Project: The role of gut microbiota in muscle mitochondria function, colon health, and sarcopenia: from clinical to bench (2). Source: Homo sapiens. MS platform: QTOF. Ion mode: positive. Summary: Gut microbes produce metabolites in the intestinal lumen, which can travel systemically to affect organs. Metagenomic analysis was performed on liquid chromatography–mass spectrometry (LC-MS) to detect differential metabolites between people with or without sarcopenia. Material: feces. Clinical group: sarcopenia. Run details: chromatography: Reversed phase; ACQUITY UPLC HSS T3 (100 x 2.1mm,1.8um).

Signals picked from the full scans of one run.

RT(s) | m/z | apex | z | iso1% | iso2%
484 | 307.189 | 3.1e2 | - | - | -
484 | 398.326 | 5.8e2 | - | - | -
485 | 119.085 | 5.9e2 | - | - | -
485 | 453.167 | 4.2e2 | - | - | -
485 | 261.101 | 2.6e2 | - | - | -
485 | 526.430 | 2.3e2 | - | - | -
486 | 432.238 | 9.0e2 | - | - | -
486 | 107.967 | 5.3e2 | - | - | -
486 | 457.331 | 3.7e2 | - | - | -
486 | 501.317 | 3.6e2 | - | - | -
486 | 312.159 | 1.1e3 | - | - | -
486 | 531.328 | 4.0e2 | - | - | -
486 | 457.292 | 3.7e2 | - | - | -
486 | 473.325 | 3.7e2 | - | - | -
486 | 240.987 | 2.9e2 | - | - | -
487 | 349.199 | 1.3e3 | - | - | -
487 | 519.330 | 3.6e2 | - | - | -
487 | 477.355 | 2.9e2 | - | - | -
487 | 409.342 | 8.3e2 | - | - | -
487 | 295.189 | 5.6e2 | - | - | -
488 | 545.344 | 2.5e2 | - | - | -
489 | 339.252 | 5.6e2 | - | - | -
489 | 299.257 | 4.5e2 | - | - | -
489 | 478.229 | 4.0e2 | - | - | -
489 | 484.240 | 3.8e2 | - | - | -
489 | 547.358 | 3.4e2 | - | - | -
489 | 475.340 | 2.6e2 | - | - | -
490 | 341.353 | 4.7e2 | - | - | -
490 | 443.351 | 4.5e2 | - | - | -
490 | 591.316 | 4.4e2 | - | - | -
490 | 427.355 | 2.8e2 | - | - | -
490 | 228.197 | 2.6e2 | - | - | -
491 | 533.343 | 3.0e2 | - | - | -
491 | 229.141 | 3.3e2 | - | - | -
492 | 104.993 | 7.3e2 | - | - | -
492 | 570.915 | 2.4e2 | - | - | -
493 | 157.974 | 4.7e2 | - | - | -
493 | 332.279 | 4.3e2 | - | - | -
493 | 207.158 | 3.2e2 | - | - | -
493 | 338.967 | 5.3e2 | - | - | -
493 | 570.456 | 2.7e2 | - | - | -
494 | 319.224 | 1.3e3 | - | - | -
494 | 205.143 | 8.9e2 | - | - | -
494 | 240.987 | 3.9e2 | - | - | -
494 | 82.998 | 3.0e2 | - | - | -
494 | 337.235 | 1.2e3 | - | - | -
494 | 279.232 | 9.8e2 | - | - | -
495 | 418.388 | 4.4e2 | - | - | -
495 | 81.070 | 4.0e2 | - | - | -
496 | 459.345 | 6.1e2 | - | - | -
496 | 401.341 | 4.0e2 | - | - | -
497 | 473.240 | 8.3e2 | - | - | -
497 | 489.214 | 4.4e2 | - | - | -
497 | 490.245 | 3.4e2 | - | - | -
497 | 410.326 | 1.3e3 | 1 | 24 | -
498 | 375.289 | 9.0e2 | - | - | -
498 | 929.478 | 8.0e2 | 1 | 69 | -
498 | 516.232 | 5.3e2 | - | - | -
498 | 829.553 | 3.9e2 | - | - | -
498 | 339.268 | 1.0e3 | - | - | -
500 | 537.302 | 1.4e3 | 1 | 26 | -
500 | 547.359 | 6.5e2 | - | - | -
500 | 553.278 | 5.1e2 | - | - | -
500 | 501.316 | 3.5e2 | - | - | -
501 | 373.274 | 1.1e3 | - | - | -
501 | 355.262 | 8.6e2 | - | - | -
501 | 803.540 | 8.3e2 | - | - | -
501 | 830.639 | 4.3e2 | - | - | -
501 | 476.305 | 1.3e3 | - | - | -
501 | 898.679 | 1.0e3 | - | - | -
501 | 850.607 | 8.3e2 | 1 | 80 | -
501 | 477.314 | 7.5e2 | - | - | -
501 | 828.625 | 6.9e2 | 1 | 69 | -
501 | 309.205 | 3.9e2 | - | - | -
501 | 519.335 | 3.5e2 | - | - | -
502 | 424.342 | 1.2e3 | - | - | -
502 | 897.675 | 1.1e3 | - | - | -
502 | 521.344 | 4.5e2 | - | - | -
502 | 542.320 | 4.2e2 | - | - | -
502 | 449.286 | 3.1e2 | - | - | -
502 | 520.339 | 7.5e2 | - | - | -
502 | 312.159 | 4.1e2 | - | - | -
503 | 293.210 | 5.0e2 | - | - | -
503 | 591.317 | 3.9e2 | - | - | -
503 | 251.200 | 3.7e2 | - | - | -
503 | 483.310 | 3.5e2 | - | - | -
504 | 311.221 | 4.6e2 | - | - | -
504 | 445.366 | 4.7e2 | - | - | -
504 | 149.096 | 4.3e2 | - | - | -
505 | 314.269 | 9.9e2 | 1 | 23 | -
505 | 338.967 | 3.6e2 | - | - | -
506 | 335.219 | 6.0e2 | - | - | -
506 | 101.950 | 1.0e3 | - | - | -
506 | 281.247 | 9.7e2 | - | - | -
506 | 295.226 | 6.2e2 | - | - | -
506 | 328.190 | 3.5e2 | - | - | -
507 | 256.964 | 1.0e3 | - | - | -
507 | 328.248 | 3.9e2 | - | - | -
507 | 518.352 | 3.4e2 | - | - | -
507 | 89.060 | 3.0e2 | - | - | -
508 | 385.342 | 4.3e2 | - | - | -
508 | 158.997 | 3.8e2 | - | - | -
508 | 460.349 | 3.1e2 | - | - | -
508 | 526.431 | 2.5e2 | - | - | -
509 | 313.274 | 4.1e2 | - | - | -
509 | 477.356 | 2.9e2 | - | - | -
509 | 476.274 | 7.1e2 | - | - | -
509 | 415.320 | 3.6e2 | - | - | -
510 | 537.302 | 1.4e3 | 1 | 29 | -
510 | 356.352 | 1.0e3 | - | - | -
510 | 455.313 | 8.5e2 | - | - | -
510 | 491.337 | 6.8e2 | - | - | -
510 | 466.352 | 3.6e2 | - | - | -
510 | 392.254 | 6.8e2 | - | - | -
511 | 401.287 | 1.2e3 | - | - | -
511 | 415.211 | 8.4e2 | - | - | -
511 | 262.981 | 6.6e2 | - | - | -
511 | 437.193 | 5.3e2 | - | - | -
512 | 351.214 | 4.4e2 | - | - | -
512 | 563.261 | 4.3e2 | - | - | -
512 | 280.236 | 2.8e2 | - | - | -
513 | 180.978 | 1.3e3 | - | - | -
513 | 463.377 | 4.2e2 | - | - | -
513 | 240.987 | 3.1e2 | - | - | -
514 | 515.334 | 8.6e2 | - | - | -
515 | 142.976 | 7.0e2 | - | - | -
515 | 333.203 | 4.8e2 | - | - | -
515 | 81.070 | 3.4e2 | - | - | -
515 | 207.159 | 3.1e2 | - | - | -
515 | 328.248 | 2.9e2 | - | - | -
516 | 124.024 | 8.3e2 | - | - | -
516 | 291.193 | 3.4e2 | - | - | -
516 | 82.998 | 2.9e2 | - | - | -
516 | 516.337 | 3.7e2 | - | - | -
516 | 229.141 | 2.9e2 | - | - | -
517 | 80.948 | 4.0e2 | - | - | -
517 | 320.228 | 3.6e2 | - | - | -
517 | 158.964 | 2.8e2 | - | - | -
518 | 157.974 | 5.4e2 | - | - | -
518 | 347.221 | 4.9e2 | - | - | -
518 | 445.330 | 5.1e2 | - | - | -
519 | 245.151 | 1.2e3 | - | - | -
520 | 526.430 | 2.6e2 | - | - | -
521 | 907.576 | 1.2e3 | 1 | 36 | -
521 | 492.245 | 6.4e2 | - | - | -
521 | 498.256 | 6.0e2 | - | - | -
521 | 929.556 | 4.0e2 | - | - | -
521 | 444.359 | 5.5e2 | - | - | -
521 | 313.274 | 5.1e2 | - | - | -
521 | 591.317 | 3.2e2 | - | - | -
522 | 491.336 | 8.0e2 | 1 | 40 | -
522 | 473.325 | 6.6e2 | - | - | -
522 | 531.328 | 8.5e2 | - | - | -
522 | 555.236 | 3.4e2 | - | - | -
524 | 641.400 | 4.7e2 | - | - | -
526 | 81.070 | 3.2e2 | - | - | -
526 | 496.339 | 1.2e3 | 1 | 26 | -
526 | 337.235 | 8.9e2 | - | - | -
526 | 332.279 | 4.9e2 | - | - | -
526 | 423.325 | 4.6e2 | - | - | -
527 | 411.361 | 1.1e3 | 1 | 29 | -
527 | 487.374 | 5.8e2 | - | - | -
527 | 429.372 | 4.2e2 | - | - | -
527 | 189.128 | 4.1e2 | - | - | -
527 | 518.321 | 3.4e2 | - | - | -
528 | 502.358 | 6.4e2 | - | - | -
528 | 641.402 | 5.2e2 | - | - | -
528 | 424.341 | 3.4e2 | - | - | -
528 | 229.142 | 2.8e2 | - | - | -
528 | 526.431 | 2.7e2 | - | - | -
529 | 425.341 | 1.2e3 | 1 | 30 | -
529 | 601.418 | 3.2e2 | - | - | -
529 | 89.060 | 2.9e2 | - | - | -
529 | 207.158 | 2.6e2 | - | - | -
529 | 329.268 | 3.9e2 | - | - | -
529 | 478.362 | 3.4e2 | - | - | -
530 | 351.250 | 3.5e2 | - | - | -
530 | 240.988 | 2.8e2 | - | - | -
530 | 228.129 | 6.2e2 | - | - | -
530 | 303.231 | 3.9e2 | - | - | -
531 | 371.257 | 1.1e3 | - | - | -
531 | 600.416 | 6.6e2 | - | - | -
532 | 427.389 | 4.0e2 | - | - | -
532 | 311.221 | 3.1e2 | - | - | -
533 | 415.319 | 3.6e2 | - | - | -
533 | 158.964 | 3.1e2 | - | - | -
534 | 296.258 | 5.1e2 | - | - | -
534 | 320.228 | 3.5e2 | - | - | -
535 | 526.430 | 2.7e2 | - | - | -
535 | 280.236 | 3.0e2 | - | - | -
536 | 439.320 | 7.4e2 | - | - | -
537 | 165.090 | 5.2e2 | - | - | -
537 | 531.307 | 3.4e2 | - | - | -
539 | 502.289 | 4.7e2 | - | - | -
539 | 480.308 | 9.8e2 | 1 | 31 | -
539 | 321.240 | 5.7e2 | - | - | -
539 | 311.220 | 2.4e2 | - | - | -
540 | 477.356 | 9.1e2 | - | - | -
540 | 499.374 | 4.6e2 | - | - | -
540 | 518.352 | 3.8e2 | - | - | -
